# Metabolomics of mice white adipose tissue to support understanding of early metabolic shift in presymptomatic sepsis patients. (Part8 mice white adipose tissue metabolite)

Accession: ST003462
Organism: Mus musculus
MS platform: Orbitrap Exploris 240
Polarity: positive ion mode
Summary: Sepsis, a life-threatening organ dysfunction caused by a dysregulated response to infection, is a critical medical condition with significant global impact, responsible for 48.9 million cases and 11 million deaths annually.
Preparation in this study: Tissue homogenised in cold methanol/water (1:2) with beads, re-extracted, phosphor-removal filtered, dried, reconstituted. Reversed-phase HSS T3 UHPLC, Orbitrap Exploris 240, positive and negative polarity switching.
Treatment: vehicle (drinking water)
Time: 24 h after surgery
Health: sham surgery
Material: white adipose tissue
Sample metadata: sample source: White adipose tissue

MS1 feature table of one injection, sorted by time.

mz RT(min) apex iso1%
339.214 8.02 2.3e5 -
241.143 8.02 2.2e5 -
301.141 8.02 1.4e5 -
313.957 8.02 1.1e5 -
281.211 8.02 1.1e5 -
295.190 8.03 5.2e5 -
318.281 8.03 4.1e5 -
490.265 8.03 4.1e5 -
297.242 8.03 2.8e5 -
130.159 8.03 2.4e5 -
279.232 8.03 2.0e5 -
141.102 8.03 1.9e5 -
500.379 8.03 1.7e5 -
173.117 8.03 1.2e5 -
128.071 8.03 9.9e4 -
198.185 8.04 7.4e5 -
682.290 8.04 5.1e5 -
369.384 8.04 2.7e5 -
287.233 8.04 1.8e5 -
371.315 8.04 1.4e5 -
84.081 8.04 1.4e5 -
362.330 8.04 1.0e5 -
388.254 8.05 1.4e5 -
322.952 8.05 1.0e5 -
227.201 8.06 7.7e5 -
304.894 8.06 3.9e5 -
384.274 8.06 3.6e5 -
210.185 8.06 2.9e5 -
700.729 8.06 2.4e5 178
196.170 8.06 1.6e5 -
102.128 8.06 1.5e5 -
319.175 8.07 4.0e5 -
217.106 8.07 1.6e5 -
119.086 8.08 7.3e5 -
437.193 8.08 7.0e5 -
359.316 8.08 4.8e5 -
281.138 8.08 4.0e5 -
460.270 8.08 3.9e5 -
173.154 8.08 3.7e5 -
184.170 8.08 3.6e5 -
271.188 8.08 3.2e5 -
548.321 8.08 2.2e5 -
299.222 8.08 1.6e5 -
127.112 8.08 1.3e5 -
203.081 8.08 1.2e5 -
476.306 8.08 1.1e5 -
115.038 8.08 1.1e5 -
300.202 8.08 1.0e5 -
254.211 8.09 4.5e5 -
620.364 8.09 3.5e5 -
272.222 8.09 2.9e5 -
341.305 8.09 2.8e5 -
236.165 8.09 2.7e5 -
115.112 8.09 2.3e5 -
783.573 8.09 2.1e5 -
194.116 8.09 2.1e5 -
117.091 8.09 1.6e5 -
447.346 8.09 1.5e5 -
413.266 8.09 1.0e5 -
146.974 8.09 9.6e4 -
230.248 8.10 7.3e5 -
333.300 8.10 1.4e5 -
217.122 8.12 7.3e5 -
214.253 8.12 5.1e5 -
283.188 8.12 2.8e5 -
251.163 8.12 1.4e5 -
168.919 8.12 1.2e5 -
229.199 8.12 1.2e5 -
520.333 8.12 9.6e4 -
331.217 8.13 3.4e5 -
85.065 8.13 1.6e5 -
288.922 8.13 1.3e5 -
111.080 8.13 9.7e4 -
430.347 8.14 7.3e5 -
129.055 8.14 7.3e5 -
253.180 8.14 4.2e5 -
143.070 8.14 4.1e5 -
706.328 8.14 3.9e5 -
377.300 8.14 2.7e5 -
111.044 8.14 2.7e5 -
226.217 8.14 1.9e5 -
115.075 8.14 1.4e5 -
167.143 8.14 1.3e5 -
248.900 8.14 1.1e5 -
325.200 8.14 9.4e4 -
249.146 8.15 8.1e5 -
135.117 8.15 4.1e5 -
177.127 8.15 3.8e5 -
153.127 8.15 3.7e5 -
253.141 8.15 3.5e5 -
200.237 8.15 2.9e5 -
149.133 8.15 2.7e5 -
294.183 8.15 1.8e5 -
236.072 8.15 1.2e5 -
139.075 8.15 1.1e5 -
70.065 8.15 7.6e4 -
310.235 8.16 7.0e5 -
294.206 8.16 4.1e5 -
219.174 8.16 3.7e5 -
149.060 8.16 2.8e5 -
239.201 8.16 2.2e5 -
243.243 8.16 2.0e5 -
153.091 8.16 1.5e5 -
197.190 8.16 1.3e5 -
217.068 8.16 1.2e5 -
299.162 8.16 1.1e5 -
565.353 8.16 8.3e4 -
387.193 8.17 5.3e5 -
149.096 8.17 2.7e5 -
382.837 8.17 2.4e5 -
193.122 8.17 1.1e5 -
332.251 8.17 9.0e4 -
366.865 8.17 8.4e4 -
182.009 8.18 2.1e5 -
211.206 8.18 1.1e5 -
548.504 8.18 1.1e5 -
211.133 8.18 1.0e5 -
137.132 8.18 8.7e4 -
195.174 8.18 8.6e4 -
123.092 8.19 9.6e4 -
87.083 8.20 5.1e5 -
226.951 8.20 1.8e5 -
281.247 8.20 1.3e5 -
322.952 8.20 9.6e4 -
311.128 8.21 5.6e5 -
356.186 8.21 3.4e5 -
252.172 8.21 2.8e5 -
451.353 8.21 2.4e5 -
363.099 8.21 2.1e5 -
113.096 8.21 1.1e5 -
238.099 8.21 8.1e4 -
565.567 8.21 8.0e4 -
135.080 8.22 6.1e5 -
223.075 8.22 3.1e5 -
344.243 8.22 2.9e5 -
217.162 8.22 2.6e5 -
327.216 8.22 2.6e5 -
358.222 8.22 2.5e5 -
282.883 8.22 8.9e4 -
230.248 8.24 5.3e5 -
129.127 8.24 3.7e5 -
733.454 8.24 1.5e5 -
172.153 8.24 1.3e5 -
177.055 8.25 8.0e5 -
163.039 8.25 4.7e5 -
251.128 8.25 4.3e5 -
217.143 8.25 2.8e5 -
711.440 8.25 2.7e5 -
203.143 8.25 2.0e5 -
237.079 8.25 1.3e5 -
115.039 8.25 9.6e4 -
215.164 8.25 9.3e4 -
368.425 8.25 8.6e4 -
304.300 8.26 6.9e5 -
263.082 8.26 4.4e5 -
342.170 8.26 2.6e5 -
127.956 8.26 1.3e5 -
97.101 8.26 1.1e5 -
99.044 8.26 9.4e4 -
70.073 8.26 8.8e4 -
427.267 8.26 8.5e4 -
99.008 8.27 3.5e5 -
343.209 8.27 2.3e5 -
173.080 8.27 2.2e5 -
296.220 8.27 2.1e5 -
444.807 8.27 1.2e5 -
98.096 8.27 1.1e5 -
86.060 8.27 7.9e4 -
224.062 8.28 6.8e5 -
332.120 8.28 6.6e5 -
299.062 8.28 6.4e5 -
225.061 8.28 5.7e5 -
430.888 8.28 5.1e5 -
298.082 8.28 4.7e5 -
425.270 8.28 4.4e5 -
432.886 8.28 4.0e5 -
299.078 8.28 3.4e5 -
236.907 8.28 3.0e5 -
876.531 8.28 2.7e5 -
243.195 8.28 2.5e5 -
251.200 8.28 2.5e5 -
428.891 8.28 2.3e5 -
452.871 8.28 2.3e5 -
87.084 8.28 2.1e5 -
454.867 8.28 1.9e5 -
247.227 8.28 9.9e4 -
181.159 8.28 7.6e4 -
268.227 8.29 8.1e5 18
447.283 8.29 6.6e5 56
700.427 8.29 5.1e5 -
832.506 8.29 4.8e5 -
788.479 8.29 4.8e5 -
290.209 8.29 2.4e5 -
116.071 8.29 1.2e5 -
656.401 8.30 4.1e5 -
612.374 8.30 3.5e5 -
257.247 8.30 9.9e4 -
325.201 8.31 5.8e5 -
689.427 8.32 5.0e5 62
185.154 8.32 4.7e5 -
